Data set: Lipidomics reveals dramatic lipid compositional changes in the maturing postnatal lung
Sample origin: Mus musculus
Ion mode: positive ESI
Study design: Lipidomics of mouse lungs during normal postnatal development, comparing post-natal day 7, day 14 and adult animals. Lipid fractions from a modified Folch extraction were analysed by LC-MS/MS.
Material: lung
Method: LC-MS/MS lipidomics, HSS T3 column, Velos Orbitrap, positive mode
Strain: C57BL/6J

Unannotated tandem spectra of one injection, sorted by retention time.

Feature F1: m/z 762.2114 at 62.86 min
149.0439 ... 11%, 151.0404 ... 5%, 167.0544 ... 5%, 184.0720 ... 100%, 185.0755 ... 6%, 281.0485 ... 4%, 283.0468 ... 5%, 299.0597 ... 8%, 300.0601 ... 7%, 301.0570 ... 13%, 357.0654 ... 5%, 359.0275 ... 4%, 360.0262 ... 4%, 361.0241 ... 10%, 417.0321 ... 6%

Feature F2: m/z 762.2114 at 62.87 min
184.0069 ... 100%, 185.0695 ... 5%, 221.0484 ... 4%, 267.0134 ... 5%, 280.9974 ... 52%, 282.0194 ... 37%, 282.9818 ... 68%, 284.0646 ... 20%, 284.9741 ... 21%, 300.9384 ... 6%, 340.9827 ... 6%, 343.0247 ... 13%, 343.9905 ... 8%, 344.9782 ... 5%, 355.0730 ... 4%, 356.0919 ... 5%, 357.0143 ... 13%, 358.0553 ... 5%, 417.0397 ... 5%, 429.0280 ... 11%, 430.0480 ... 10%, 431.0396 ... 42%, 432.1793 ... 22%, 433.0419 ... 22%, 503.0773 ... 8%, 504.1191 ... 16%, 505.0983 ... 65%, 506.0817 ... 36%, 507.0747 ... 66%, 744.9596 ... 7%

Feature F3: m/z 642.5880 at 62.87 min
262.2194 ... 38%, 264.3257 ... 6%, 313.2965 ... 8%, 314.3386 ... 11%, 315.2749 ... 7%, 339.2933 ... 10%, 340.3525 ... 19%, 341.2774 ... 25%, 342.2837 ... 24%, 343.3037 ... 19%, 367.3896 ... 5%, 368.3655 ... 13%, 369.2925 ... 15%, 383.3736 ... 26%, 397.3010 ... 30%, 411.3376 ... 18%, 425.3515 ... 61%, 439.4018 ... 16%, 453.3886 ... 81%, 467.3927 ... 20%, 481.5685 ... 6%, 495.4359 ... 5%, 607.5787 ... 78%, 612.6488 ... 9%, 624.5923 ... 82%, 625.5620 ... 100%

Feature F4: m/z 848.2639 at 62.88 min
183.9771 ... 7%, 206.9523 ... 9%, 236.9893 ... 100%, 280.9731 ... 7%, 311.0402 ... 13%, 355.0139 ... 10%, 371.0541 ... 11%, 385.0719 ... 7%, 429.0600 ... 9%, 445.1111 ... 6%, 459.0999 ... 5%, 533.0794 ... 5%, 707.6929 ... 9%, 741.1218 ... 6%, 788.6907 ... 11%, 789.6125 ... 5%, 805.5680 ... 7%, 829.1487 ... 5%

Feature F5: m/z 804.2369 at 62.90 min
184.0222 ... 100%, 184.9837 ... 19%, 186.0062 ... 6%, 621.5984 ... 5%, 662.6514 ... 5%, 663.5988 ... 5%, 679.7372 ... 7%, 744.6781 ... 16%, 745.6704 ... 17%, 761.6832 ... 5%, 785.7065 ... 13%, 786.6215 ... 10%

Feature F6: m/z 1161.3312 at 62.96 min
266.9500 ... 5%, 281.0717 ... 14%, 282.0563 ... 4%, 341.0405 ... 23%, 342.1672 ... 7%, 343.0396 ... 4%, 355.0756 ... 41%, 356.1622 ... 21%, 356.9974 ... 22%, 371.1628 ... 9%, 372.0995 ... 6%, 372.9998 ... 4%, 429.0523 ... 64%, 430.0939 ... 22%, 431.1475 ... 23%, 445.2126 ... 9%, 447.1466 ... 6%, 503.1913 ... 15%, 504.2230 ... 14%, 505.0936 ... 7%, 577.3307 ... 4%, 578.5450 ... 6%, 579.1790 ... 9%, 653.1824 ... 5%, 830.1224 ... 5%, 1096.7042 ... 7%, 1097.3829 ... 8%, 1111.2239 ... 6%, 1112.4928 ... 34%, 1113.3608 ... 100%, 1127.2415 ... 39%

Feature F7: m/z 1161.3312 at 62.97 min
250.9642 ... 5%, 267.0434 ... 5%, 281.0860 ... 18%, 282.1091 ... 5%, 324.9725 ... 5%, 340.9574 ... 14%, 341.9402 ... 11%, 355.0729 ... 48%, 356.1360 ... 24%, 429.0726 ... 54%, 430.1450 ... 33%, 445.1219 ... 16%, 446.1109 ... 7%, 503.1605 ... 11%, 504.1084 ... 17%, 576.8873 ... 5%, 652.0674 ... 4%, 1110.4662 ... 8%, 1111.4785 ... 20%, 1112.2264 ... 100%, 1126.2373 ... 30%

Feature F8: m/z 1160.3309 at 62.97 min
267.0531 ... 6%, 280.9942 ... 20%, 324.9850 ... 5%, 340.9979 ... 27%, 355.0142 ... 71%, 371.1166 ... 6%, 429.0977 ... 84%, 445.1335 ... 10%, 503.0558 ... 35%, 577.1141 ... 9%, 651.0525 ... 8%, 1111.1561 ... 100%, 1124.5220 ... 8%, 1125.3538 ... 22%

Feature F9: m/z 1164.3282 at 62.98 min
355.3052 ... 19%, 503.3590 ... 26%, 520.5343 ... 26%, 533.3578 ... 42%, 628.5701 ... 70%, 1115.2460 ... 100%, 1147.4053 ... 18%

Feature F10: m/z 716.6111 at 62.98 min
341.2996 ... 13%, 415.3358 ... 12%, 681.6178 ... 15%, 698.9889 ... 4%, 699.6233 ... 100%, 700.3295 ... 4%

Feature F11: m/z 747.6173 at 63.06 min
183.9845 ... 96%, 185.0499 ... 20%, 564.7429 ... 4%, 605.6785 ... 9%, 606.5590 ... 100%, 607.8463 ... 6%, 687.5568 ... 6%, 688.5399 ... 4%, 704.5552 ... 5%, 729.6130 ... 13%, 730.5305 ... 6%

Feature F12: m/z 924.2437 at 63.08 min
223.0622 ... 4%, 237.0778 ... 100%, 238.0783 ... 22%, 239.0744 ... 17%

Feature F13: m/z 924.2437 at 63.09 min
207.0253 ... 9%, 237.0258 ... 100%, 237.9959 ... 32%, 238.9675 ... 25%, 281.0607 ... 5%, 311.0103 ... 15%, 312.1182 ... 6%, 313.0635 ... 7%, 341.9684 ... 4%, 355.0386 ... 10%, 357.1027 ... 6%, 371.1817 ... 6%, 373.1436 ... 5%, 385.1688 ... 6%, 428.9899 ... 6%, 430.1470 ... 8%, 431.1577 ... 10%, 446.1349 ... 4%, 447.1496 ... 4%, 461.0941 ... 7%, 609.2651 ... 6%, 892.2417 ... 4%

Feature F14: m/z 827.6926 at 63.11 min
183.9785 ... 100%, 685.7140 ... 8%, 686.6121 ... 86%, 809.6726 ... 23%

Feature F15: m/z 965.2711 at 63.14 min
236.0519 ... 18%, 344.3873 ... 8%, 628.8225 ... 42%, 653.4694 ... 38%, 780.5787 ... 39%, 781.8474 ... 28%, 796.5759 ... 12%, 804.8688 ... 41%, 811.4779 ... 31%, 902.8312 ... 33%, 905.9132 ... 80%, 918.7886 ... 57%, 938.3088 ... 28%, 946.7858 ... 56%, 947.7858 ... 100%

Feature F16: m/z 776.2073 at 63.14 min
184.0721 ... 100%, 185.0756 ... 12%, 223.0621 ... 13%, 225.0411 ... 10%, 283.0285 ... 8%, 285.0079 ... 5%, 299.0596 ... 4%, 652.5961 ... 10%

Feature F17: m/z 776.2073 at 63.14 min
183.9818 ... 73%, 185.0260 ... 12%, 192.9359 ... 11%, 206.9454 ... 32%, 221.0609 ... 16%, 252.9441 ... 30%, 266.9468 ... 53%, 280.9412 ... 31%, 313.0122 ... 7%, 326.9416 ... 32%, 340.9960 ... 41%, 355.0400 ... 16%, 385.2717 ... 7%, 387.0227 ... 9%, 392.3250 ... 13%, 400.9801 ... 29%, 414.9861 ... 26%, 429.0822 ... 6%, 475.0004 ... 14%, 488.9881 ... 7%, 549.0024 ... 7%, 634.6779 ... 9%, 635.5499 ... 6%, 652.5861 ... 100%, 757.7146 ... 5%, 758.6105 ... 7%

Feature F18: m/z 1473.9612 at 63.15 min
599.4850 ... 25%, 600.5048 ... 44%, 601.4974 ... 6%, 857.6136 ... 5%, 873.5195 ... 25%, 874.4434 ... 100%, 875.5560 ... 46%

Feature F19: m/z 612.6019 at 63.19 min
264.1885 ... 100%, 366.3200 ... 5%

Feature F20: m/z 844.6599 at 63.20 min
183.9980 ... 100%, 184.9795 ... 26%, 186.0206 ... 9%, 659.5535 ... 33%, 682.6332 ... 5%, 785.6111 ... 7%, 826.8113 ... 9%

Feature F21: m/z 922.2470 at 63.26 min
207.0173 ... 9%, 237.0164 ... 100%, 281.0229 ... 5%, 311.0504 ... 21%, 340.9617 ... 6%, 355.0199 ... 12%, 371.0521 ... 11%, 385.0922 ... 6%, 429.1251 ... 14%, 445.1338 ... 9%, 459.0908 ... 6%, 503.0939 ... 5%, 519.1642 ... 5%, 607.1876 ... 7%

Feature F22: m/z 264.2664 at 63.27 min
82.1050 ... 20%, 95.1028 ... 6%, 109.0990 ... 6%, 123.1659 ... 9%, 165.1594 ... 6%, 167.1160 ... 5%, 178.1478 ... 27%, 204.1546 ... 100%, 207.1813 ... 11%, 220.1623 ... 4%, 246.2028 ... 19%, 247.0618 ... 29%

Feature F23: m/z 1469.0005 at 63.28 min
497.3989 ... 8%, 721.3220 ... 5%, 733.9376 ... 11%, 734.6439 ... 100%, 735.3038 ... 20%, 748.5628 ... 15%, 762.6208 ... 27%, 763.7010 ... 27%, 777.7618 ... 11%, 791.8878 ... 11%, 869.4771 ... 7%, 870.4905 ... 5%, 877.6753 ... 18%, 880.6199 ... 24%, 895.3746 ... 16%, 973.5999 ... 5%, 1021.9778 ... 10%, 1410.6149 ... 20%, 1433.9371 ... 17%

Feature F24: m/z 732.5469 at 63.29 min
184.0060 ... 100%, 364.2474 ... 55%, 369.3433 ... 17%, 392.2919 ... 10%, 420.2940 ... 12%, 435.3466 ... 14%, 437.3383 ... 17%, 489.4107 ... 20%, 515.4246 ... 8%, 517.4406 ... 21%, 543.4598 ... 13%, 545.4553 ... 17%, 591.6147 ... 5%, 697.6562 ... 7%, 714.6414 ... 13%, 715.6256 ... 49%

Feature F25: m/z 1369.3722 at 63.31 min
280.8631 ... 6%, 295.1218 ... 5%, 324.8450 ... 8%, 354.9825 ... 5%, 356.1003 ... 6%, 429.1806 ... 21%, 431.1501 ... 4%, 447.2076 ... 8%, 503.2632 ... 5%, 523.3096 ... 7%, 547.4332 ... 8%, 549.7130 ... 5%, 550.7811 ... 6%, 575.5146 ... 9%, 743.3290 ... 13%, 795.4768 ... 20%, 796.3003 ... 5%, 800.4357 ... 11%, 823.3854 ... 5%, 849.5653 ... 19%, 851.5410 ... 6%, 877.6383 ... 17%, 965.1879 ... 5%, 1142.2395 ... 9%, 1179.3727 ... 11%, 1310.0974 ... 16%, 1319.0399 ... 15%, 1333.9557 ... 13%, 1335.1523 ... 100%

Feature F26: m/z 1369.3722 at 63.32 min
280.7667 ... 7%, 340.8940 ... 14%, 342.1062 ... 18%, 355.0862 ... 15%, 356.0225 ... 4%, 429.0727 ... 29%, 445.0879 ... 5%, 504.3544 ... 5%, 521.5498 ... 4%, 547.5303 ... 11%, 549.3657 ... 7%, 575.4556 ... 8%, 578.2426 ... 6%, 587.4717 ... 6%, 594.9901 ... 5%, 626.6143 ... 4%, 651.2144 ... 7%, 726.1595 ... 10%, 759.5399 ... 4%, 790.5995 ... 11%, 795.5389 ... 17%, 820.1852 ... 5%, 821.5181 ... 5%, 823.3535 ... 5%, 849.5854 ... 4%, 873.2920 ... 8%, 1308.9941 ... 32%, 1310.5226 ... 9%, 1333.5432 ... 13%, 1334.3254 ... 100%, 1351.4928 ... 22%

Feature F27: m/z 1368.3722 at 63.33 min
324.9527 ... 9%, 340.9365 ... 10%, 355.0799 ... 19%, 429.0756 ... 25%, 445.0161 ... 12%, 503.0341 ... 14%, 746.6941 ... 8%, 769.4343 ... 8%, 787.4154 ... 6%, 795.9316 ... 7%, 847.5365 ... 8%, 867.6780 ... 5%, 965.8820 ... 6%, 1070.0167 ... 8%, 1308.2646 ... 5%, 1308.8824 ... 6%, 1309.8888 ... 6%, 1331.4990 ... 10%, 1333.1754 ... 100%, 1350.2465 ... 6%, 1366.3041 ... 5%

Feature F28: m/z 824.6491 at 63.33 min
183.9987 ... 100%, 632.6802 ... 5%, 641.6084 ... 5%, 644.6596 ... 77%, 646.6465 ... 10%, 662.7498 ... 28%, 683.5964 ... 96%, 764.6609 ... 11%, 765.6123 ... 96%

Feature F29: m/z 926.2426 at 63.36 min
223.0623 ... 5%, 237.0775 ... 100%, 238.0785 ... 42%, 239.0739 ... 48%, 240.0744 ... 8%

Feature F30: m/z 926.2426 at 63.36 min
207.0784 ... 11%, 208.0051 ... 6%, 209.0763 ... 5%, 237.0839 ... 100%, 238.0024 ... 50%, 239.0364 ... 64%, 239.9628 ... 13%, 241.1218 ... 6%, 311.0638 ... 13%, 312.1595 ... 6%, 313.0201 ... 11%, 355.1356 ... 9%, 357.0916 ... 16%, 358.0677 ... 4%, 371.1747 ... 6%, 372.1912 ... 6%, 373.1113 ... 13%, 386.1068 ... 5%, 387.2507 ... 5%, 430.1328 ... 10%, 431.1393 ... 4%, 432.0782 ... 9%, 445.2517 ... 5%, 446.2469 ... 5%, 447.1720 ... 9%, 460.2272 ... 5%, 461.1557 ... 7%, 462.2177 ... 6%, 463.0544 ... 5%, 534.4090 ... 4%, 535.1633 ... 6%, 536.2590 ... 4%, 893.4170 ... 6%, 894.2234 ... 5%

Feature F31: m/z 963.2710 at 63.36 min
243.1310 ... 8%, 277.2640 ... 13%, 358.1340 ... 9%, 375.2692 ... 10%, 415.0935 ... 5%, 456.5245 ... 9%, 514.4059 ... 6%, 551.6968 ... 13%, 573.6553 ... 8%, 611.9691 ... 10%, 612.6045 ... 11%, 633.5292 ... 12%, 635.6205 ... 11%, 642.1136 ... 8%, 660.2788 ... 13%, 680.4930 ... 6%, 683.5316 ... 34%, 685.6965 ... 8%, 691.3961 ... 23%, 719.5990 ... 24%, 735.5206 ... 9%, 747.4520 ... 7%, 772.6198 ... 6%, 833.8915 ... 6%, 849.0865 ... 7%, 863.9420 ... 11%, 874.8997 ... 7%, 908.7833 ... 11%, 931.8790 ... 8%, 945.5510 ... 100%, 946.6942 ... 9%, 948.7390 ... 15%

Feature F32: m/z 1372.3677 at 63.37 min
325.0339 ... 17%, 357.1306 ... 5%, 358.0986 ... 7%, 371.1253 ... 8%, 429.2099 ... 8%, 431.1326 ... 5%, 433.1544 ... 11%, 1096.7886 ... 9%, 1284.1644 ... 15%, 1321.3772 ... 4%, 1336.1799 ... 13%, 1337.2775 ... 100%

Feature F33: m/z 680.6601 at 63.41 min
184.0647 ... 14%, 185.1280 ... 6%, 280.3122 ... 5%, 355.3255 ... 11%, 379.3563 ... 14%, 381.3189 ... 15%, 383.2720 ... 100%, 407.3793 ... 71%, 409.4414 ... 18%, 411.3113 ... 39%, 435.2761 ... 35%, 437.3730 ... 6%, 439.4472 ... 52%, 463.3767 ... 47%, 465.3015 ... 10%, 467.3820 ... 94%, 468.1381 ... 5%, 491.5388 ... 24%, 493.4758 ... 27%, 495.5325 ... 59%, 521.6458 ... 9%, 547.5587 ... 8%, 549.6376 ... 14%, 575.5736 ... 40%, 603.6998 ... 10%, 604.6674 ... 20%, 622.5754 ... 34%, 624.4030 ... 9%, 645.5978 ... 9%, 661.6616 ... 4%, 662.6465 ... 78%, 663.5377 ... 27%

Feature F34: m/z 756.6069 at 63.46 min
293.2166 ... 5%, 311.2208 ... 8%, 411.3474 ... 100%, 412.1023 ... 4%, 539.4171 ... 11%, 567.4459 ... 10%, 697.5114 ... 8%, 739.6089 ... 24%

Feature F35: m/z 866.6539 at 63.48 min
184.0286 ... 100%, 681.5684 ... 7%, 725.7080 ... 12%, 807.5989 ... 12%

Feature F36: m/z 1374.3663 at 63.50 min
355.0648 ... 74%, 430.1766 ... 28%, 508.2151 ... 18%, 752.5119 ... 48%, 827.6337 ... 19%, 873.5391 ... 35%, 877.6306 ... 34%, 951.4213 ... 60%, 1096.4795 ... 26%, 1100.2042 ... 100%, 1270.8325 ... 38%, 1337.8519 ... 63%, 1339.4272 ... 100%, 1358.0463 ... 73%

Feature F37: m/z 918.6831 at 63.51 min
184.0839 ... 14%, 262.2927 ... 12%, 526.2704 ... 6%, 551.4980 ... 13%, 552.4147 ... 6%, 554.3861 ... 11%, 572.5818 ... 5%, 577.5757 ... 7%, 588.5522 ... 5%, 604.4629 ... 11%, 615.4608 ... 8%, 619.4329 ... 6%, 624.7418 ... 6%, 634.6067 ... 6%, 638.2764 ... 7%, 645.5300 ... 7%, 733.6979 ... 100%, 734.6237 ... 6%, 735.5477 ... 10%, 778.0027 ... 6%, 791.7604 ... 6%, 801.7430 ... 7%, 817.6129 ... 8%, 820.8225 ... 5%, 831.7024 ... 7%, 836.7294 ... 31%, 853.5189 ... 13%, 857.9703 ... 5%, 858.6440 ... 16%, 859.6788 ... 17%, 860.7456 ... 11%, 883.2864 ... 10%, 884.6608 ... 6%, 899.8627 ... 15%, 900.7544 ... 65%, 901.6466 ... 16%

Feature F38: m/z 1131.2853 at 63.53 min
249.0192 ... 5%, 250.9844 ... 8%, 251.9323 ... 6%, 266.9731 ... 43%, 268.0738 ... 16%, 268.9834 ... 11%, 281.0662 ... 36%, 282.0839 ... 27%, 325.0568 ... 29%, 326.0098 ... 29%, 340.9846 ... 51%, 342.0112 ... 10%, 343.0250 ... 30%, 355.0485 ... 100%, 356.0309 ... 65%, 357.0924 ... 27%, 359.0207 ... 10%, 371.0527 ... 94%, 372.1116 ... 40%, 373.0178 ... 37%, 429.1246 ... 60%, 430.1411 ... 32%, 431.1477 ... 31%, 445.1055 ... 86%, 446.0674 ... 39%, 447.0863 ... 42%, 503.0865 ... 22%, 504.2116 ... 10%, 505.1677 ... 10%, 519.1913 ... 21%, 520.1885 ... 12%, 521.2987 ... 28%, 669.1628 ... 9%, 892.4567 ... 4%, 1114.3601 ... 8%

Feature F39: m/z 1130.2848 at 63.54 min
250.8820 ... 13%, 266.9519 ... 27%, 280.9445 ... 36%, 325.0058 ... 23%, 326.9604 ... 5%, 340.9539 ... 58%, 354.9985 ... 100%, 371.0088 ... 82%, 429.0513 ... 63%, 445.0618 ... 73%, 498.3438 ... 6%, 503.1585 ... 18%, 519.1763 ... 17%, 593.1382 ... 5%

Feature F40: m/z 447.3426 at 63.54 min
85.0522 ... 25%, 141.1111 ... 90%, 288.1469 ... 15%, 289.1237 ... 100%, 307.2437 ... 52%, 429.3890 ... 13%, 431.1775 ... 43%
